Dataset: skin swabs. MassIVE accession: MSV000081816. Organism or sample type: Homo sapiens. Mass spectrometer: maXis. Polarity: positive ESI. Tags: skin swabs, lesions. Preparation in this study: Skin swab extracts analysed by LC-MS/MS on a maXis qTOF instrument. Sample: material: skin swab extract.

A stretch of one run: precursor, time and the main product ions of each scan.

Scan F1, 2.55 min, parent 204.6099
strong (over 25%): m/z 175.119	193.086	194.092
weak (up to 25%): m/z 112.084	117.074	129.053	130.101	151.036	153.043	158.121	165.051	170.121	174.112	176.123	188.126	193.116

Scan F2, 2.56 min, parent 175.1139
strong (over 25%): m/z 117.070	133.912	156.083	158.003	158.095	172.041

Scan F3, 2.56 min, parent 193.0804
strong (over 25%): m/z 113.060	135.046	151.040	152.041	183.032
weak (up to 25%): m/z 153.165

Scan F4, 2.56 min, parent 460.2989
strong (over 25%): m/z 133.084	177.109	415.253	442.263
weak (up to 25%): m/z 89.060	133.112	141.064	178.117	186.032	210.093	215.140	221.143	235.113	254.109	256.136	267.104	309.197	310.097	326.142	327.203	359.386	371.224	373.158	385.177	389.234	413.172	414.268	415.443	416.267	417.268	422.844	424.175	426.244	442.324	443.470	452.183

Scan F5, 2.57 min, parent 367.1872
strong (over 25%): m/z 175.120
weak (up to 25%): m/z 114.102	180.095	181.104	188.068	192.099	202.116	224.149	233.111	234.103	291.005	326.129	351.199

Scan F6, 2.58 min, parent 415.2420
strong (over 25%): m/z 89.059	133.087	177.113
weak (up to 25%): m/z 86.103	90.062	110.073	118.095	130.083	133.065	134.087	135.091	136.075	143.066	157.113	160.132	166.059	178.117	212.835	221.133	228.119	239.156	265.161	266.175	268.110	294.193	307.008	309.190	320.159	327.197	371.182	371.227	371.291	397.235	398.243	399.265	413.134

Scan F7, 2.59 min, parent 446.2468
strong (over 25%): m/z 103.042	133.086	429.237	430.237
weak (up to 25%): m/z 87.043	147.083	155.119	171.116	175.094	177.107	190.022	193.075	203.104	207.115	212.136	215.168	221.117	235.120	253.132	265.163	279.144	298.165	299.054	338.022	354.839	391.998	392.158	395.179	395.217	397.713	415.249	418.264	429.172	430.158	431.241	437.737

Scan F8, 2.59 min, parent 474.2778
strong (over 25%): m/z 218.136	262.164	306.194	350.223	429.239	456.284
weak (up to 25%): m/z 100.038	103.037	130.085	134.090	172.075	174.111	217.129	218.052	221.134	247.094	271.095	277.112	307.201	322.141	335.095	350.273	351.190	351.215	354.062	371.222	384.150	394.240	415.262	426.768	438.262	441.241	450.262	455.250	457.276	464.741

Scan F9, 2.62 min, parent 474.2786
strong (over 25%): m/z 103.039	133.086	172.020	174.108	429.234	430.250	456.301	457.282
weak (up to 25%): m/z 111.061	131.071	140.052	141.068	177.111	190.102	221.080	230.128	235.119	306.193	322.059	345.099	368.193	371.156	383.239	383.996	405.203	411.208	412.226	427.948	429.181	431.249	433.208	437.242	443.236	456.274	468.949	472.314

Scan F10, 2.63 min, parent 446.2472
strong (over 25%): m/z 429.234
weak (up to 25%): m/z 87.043	89.059	103.039	120.080	128.073	131.070	133.084	147.063	148.055	175.098	177.111	191.090	199.128	207.122	219.118	221.140	231.170	235.111	245.131	250.069	265.165	266.099	283.173	309.201	323.166	327.196	328.190	341.180	354.159	369.194	376.219	383.228	409.225	430.236	431.230

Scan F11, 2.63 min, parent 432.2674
strong (over 25%): m/z 228.118	415.254	416.253
weak (up to 25%): m/z 89.058	103.040	131.074	133.084	134.089	136.076	177.113	211.111	215.136	226.113	229.134	253.091	261.112	268.104	269.142	285.173	289.128	291.261	318.168	327.010	353.784	372.221	389.128	391.900	392.087	396.990	417.274	427.981	428.267	430.187	430.234

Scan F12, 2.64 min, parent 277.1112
strong (over 25%): m/z 120.082	165.054	166.086	231.086	231.119
weak (up to 25%): m/z 84.081	169.088	170.048	183.117	186.088	215.128	232.117	242.159	251.184	259.108	261.155

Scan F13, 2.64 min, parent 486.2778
strong (over 25%): m/z 86.097	127.072	147.098	155.081	170.115	175.122	184.103	191.151	199.176	207.115	208.099	216.086	227.037	232.116	243.016	243.111	248.152	271.141	279.097	280.046	292.176	309.210	334.191	348.160	378.129	387.213	392.361	396.258	441.778	443.228	444.202	444.236	469.270	470.248	471.248	484.273

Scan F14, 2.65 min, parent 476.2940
strong (over 25%): m/z 133.087	459.278	460.284
weak (up to 25%): m/z 87.043	89.059	107.070	117.090	129.102	131.072	133.059	177.113	178.125	221.137	228.122	252.093	265.168	271.112	271.180	272.118	283.182	305.092	323.055	326.849	347.682	371.223	402.175	414.192	421.248	429.268	456.291	457.283	459.359	461.294	472.720	473.288	474.287

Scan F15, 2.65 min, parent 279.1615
strong (over 25%): m/z 120.081
weak (up to 25%): m/z 86.096	114.070	121.085	121.925	132.102	165.052	166.084	177.986	206.087	213.913	233.164	234.174	235.144	237.125	261.143	263.170	277.215

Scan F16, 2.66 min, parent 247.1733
strong (over 25%): m/z 188.107
weak (up to 25%): m/z 111.079	176.063	193.086	213.108	231.126

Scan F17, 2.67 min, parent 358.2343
strong (over 25%): m/z 99.122	103.072	118.093	156.076	163.118	168.073	211.114	228.135	229.100	246.106	317.147	341.214	350.705
weak (up to 25%): m/z 201.127	223.136	246.017	246.142	289.130	318.037	339.202	340.096	340.154	341.047	356.228

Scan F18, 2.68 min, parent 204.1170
strong (over 25%): m/z 158.120
weak (up to 25%): m/z 86.096	159.140	186.116	187.104

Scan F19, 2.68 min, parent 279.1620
strong (over 25%): m/z 120.080	166.081	263.114
weak (up to 25%): m/z 86.094	86.110	129.020	132.097	167.096	203.180	216.151	277.078

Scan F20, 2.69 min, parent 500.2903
strong (over 25%): m/z 262.160	306.190	350.213	459.277	497.238
weak (up to 25%): m/z 87.054	101.075	143.130	186.135	197.082	197.130	216.097	218.139	219.135	220.162	225.096	229.128	263.168	299.165	305.182	307.194	326.326	350.154	351.224	353.193	364.999	394.244	403.148	422.226	427.665	439.912	458.249	470.379	486.288	497.657	498.256

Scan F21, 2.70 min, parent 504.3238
strong (over 25%): m/z 133.085	459.280
weak (up to 25%): m/z 89.061	103.040	145.096	148.038	159.117	162.042	166.059	177.112	178.113	186.075	189.127	213.051	221.131	233.170	239.149	262.163	267.117	268.132	279.150	280.032	285.127	290.114	300.148	306.143	317.127	323.145	351.224	353.219	459.553	460.283	460.317	461.290	486.291	487.291

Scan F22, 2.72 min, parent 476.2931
strong (over 25%): m/z 459.280
weak (up to 25%): m/z 89.060	117.092	131.075	133.084	133.111	134.089	175.098	175.126	177.112	186.086	202.080	207.124	219.128	221.136	223.155	224.105	236.124	265.162	292.056	300.115	301.023	307.186	309.192	324.168	353.209	371.222	409.230	415.248	455.256	457.548	460.282	461.284	471.747	473.251	474.263

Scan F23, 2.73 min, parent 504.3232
strong (over 25%): m/z 89.060	110.068	128.108	147.081	157.131	167.067	195.125	232.111	239.145	298.094	354.202	385.221	408.666	412.199	430.223	445.728	459.276	460.305	486.289	486.346	487.269
weak (up to 25%): m/z 265.159	266.159	305.133	319.912	323.086	353.203	355.197	364.982	371.205	397.162	414.922	460.277	485.057	488.291	502.330

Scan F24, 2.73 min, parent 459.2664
strong (over 25%): m/z 89.060	133.083	177.111	178.117	195.057	203.134	204.061	217.124	225.170	249.138	252.135	254.150	265.150	293.106	316.117	322.160	340.279	351.125	368.720	415.199	415.246	425.246	457.202
weak (up to 25%): m/z 95.050	160.095	228.121	268.058	292.124	324.940	424.168	443.248	451.660

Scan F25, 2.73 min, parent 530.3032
strong (over 25%): m/z 86.095	176.124	181.084	204.123	226.113	230.145	248.141	253.117	265.183	292.174	310.113	323.146	326.160	334.110	336.199	357.051	357.173	360.089	360.130	364.130	377.159	380.232	385.208	421.016	440.497	452.243	470.929	471.097	486.952	492.911	502.319	512.238	512.348	514.273	516.304	517.269

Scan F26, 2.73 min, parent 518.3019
strong (over 25%): m/z 473.261
weak (up to 25%): m/z 103.038	132.097	177.109	184.055	191.085	201.120	204.120	206.136	221.134	235.114	251.156	274.121	279.147	281.050	290.160	294.191	299.162	307.182	315.116	352.052	352.857	385.196	394.239	397.250	401.264	406.767	412.125	438.205	474.256	499.268	499.305	500.301	500.364	503.306	516.289

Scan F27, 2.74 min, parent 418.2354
strong (over 25%): m/z 145.067	147.048	189.094	365.199	366.204
weak (up to 25%): m/z 103.019	117.029	125.122	133.090	146.075	148.046	189.005	194.078	197.080	211.868	233.124	235.094	249.061	271.173	276.180	277.147	279.165	284.215	323.156	356.112	365.239	367.203	367.246	390.169	399.229	400.073	416.184

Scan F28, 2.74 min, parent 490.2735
strong (over 25%): m/z 473.261	474.269
weak (up to 25%): m/z 103.040	129.103	131.082	133.086	147.063	166.092	177.099	178.115	182.080	187.969	191.090	208.104	221.138	234.012	246.079	284.143	286.133	306.145	310.174	327.185	331.193	342.185	371.998	409.250	411.095	427.271	429.028	435.273	453.283	455.248	457.200	471.182	473.195	488.307

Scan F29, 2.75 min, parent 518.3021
strong (over 25%): m/z 133.085	177.111	503.303	504.312
weak (up to 25%): m/z 86.099	87.056	144.001	175.111	191.092	217.080	221.171	228.128	239.145	265.169	276.141	279.164	298.125	309.189	313.028	315.189	317.155	338.030	345.183	353.035	371.229	386.002	387.155	415.264	473.289	474.207	474.255	497.660	500.232	500.310	513.458	516.129

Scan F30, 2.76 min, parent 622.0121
strong (over 25%): m/z 83.051	118.091	207.087	221.091	240.136	274.933	290.929	304.982	333.972	351.950	455.988	524.306	553.314	569.909	574.349	575.343	577.101	577.255	577.353
weak (up to 25%): m/z 160.092	187.113	212.913	243.937	249.152	263.164	278.014	293.090	307.015	324.087	329.962	353.962	409.127	432.984	459.029	560.292	604.227

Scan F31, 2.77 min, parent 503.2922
strong (over 25%): m/z 133.085	177.113	221.141
weak (up to 25%): m/z 89.059	131.068	131.109	133.120	134.093	159.094	161.116	175.093	183.094	193.115	201.119	219.117	228.120	237.132	237.170	265.166	266.172	280.066	294.193	295.170	300.143	310.219	327.201	353.225	354.230	369.668	415.254	442.256	458.242	459.275	460.277	487.236	487.271

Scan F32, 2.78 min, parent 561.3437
strong (over 25%): m/z 218.136	262.165	306.190	350.218	394.248	544.335	545.338
weak (up to 25%): m/z 176.135	181.101	200.105	219.139	263.169	264.180	271.104	289.953	293.133	307.192	308.198	320.161	331.183	343.199	351.227	394.205	395.245	396.236	424.475	439.262	452.204	461.169	481.745	482.297	502.323	503.310	527.327	547.349	558.698

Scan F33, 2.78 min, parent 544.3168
strong (over 25%): m/z 262.165	306.193	350.221	351.217	394.241	503.300	541.268	542.257	542.281
weak (up to 25%): m/z 89.055	111.043	113.072	121.092	124.032	196.119	218.125	218.147	219.144	222.160	234.002	243.118	246.134	297.098	307.183	308.204	327.162	333.154	354.209	359.891	388.159	395.231	438.278	489.282	502.313	512.271	535.281

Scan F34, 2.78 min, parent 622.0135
strong (over 25%): m/z 292.176	574.342
weak (up to 25%): m/z 160.110	204.122	205.128	220.160	229.920	231.044	232.896	245.938	248.154	248.982	254.923	264.175	267.119	269.033	290.922	293.174	311.953	331.953	336.213	380.230	381.222	393.978	424.248	425.258	476.000	477.998	529.860	540.008	542.276	575.341	576.343	602.921	604.356	605.358

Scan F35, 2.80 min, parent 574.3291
strong (over 25%): m/z 248.152	292.173	293.182	336.204	380.227	424.255
weak (up to 25%): m/z 107.085	108.077	136.075	176.132	220.149	248.109	250.130	250.971	254.017	264.185	277.153	278.126	289.084	293.000	295.100	312.996	347.723	352.234	358.979	397.206	426.278	440.293	491.468	512.314	521.245	531.308	540.281	546.369	548.247	556.332

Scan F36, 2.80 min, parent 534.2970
strong (over 25%): m/z 103.040	517.293
weak (up to 25%): m/z 85.044	89.062	104.044	105.045	133.085	134.089	147.062	163.105	177.123	178.112	191.092	221.149	222.113	229.126	263.056	264.186	265.161	279.143	283.172	293.175	294.194	295.196	368.201	379.076	397.055	412.223	438.170	469.508	499.267	518.292	525.776	531.340	532.281	532.325

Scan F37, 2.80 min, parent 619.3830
strong (over 25%): m/z 292.180	336.209	380.228	574.345	575.343
weak (up to 25%): m/z 97.045	172.115	201.122	204.126	248.149	251.164	278.164	287.947	290.004	293.180	308.207	308.237	310.135	322.181	339.158	343.088	350.948	352.116	366.203	381.231	382.237	393.967	424.259	429.096	475.996	477.983	524.954	539.999	576.349	603.270	604.355

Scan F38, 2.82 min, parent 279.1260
strong (over 25%): m/z 115.088	165.054
weak (up to 25%): m/z 114.053	116.090	151.046	166.037	166.059	166.121	169.054	221.045	222.112	243.149	261.105	262.114	266.016	277.061

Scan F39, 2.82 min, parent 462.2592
strong (over 25%): m/z 147.047	409.225	410.225
weak (up to 25%): m/z 103.021	112.051	132.106	145.065	148.051	188.072	189.090	189.173	191.073	209.075	228.120	233.123	235.105	260.088	279.134	283.095	297.171	305.165	321.170	324.141	330.082	346.195	365.192	367.188	368.185	392.192	407.932	411.212	414.153	427.239	428.235	444.269	459.837

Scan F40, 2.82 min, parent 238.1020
strong (over 25%): m/z 120.081	192.102	193.104
weak (up to 25%): m/z 86.095	95.086	120.109	121.034	121.079	166.092	167.094	179.035	192.062	192.139	193.945	194.109	220.095
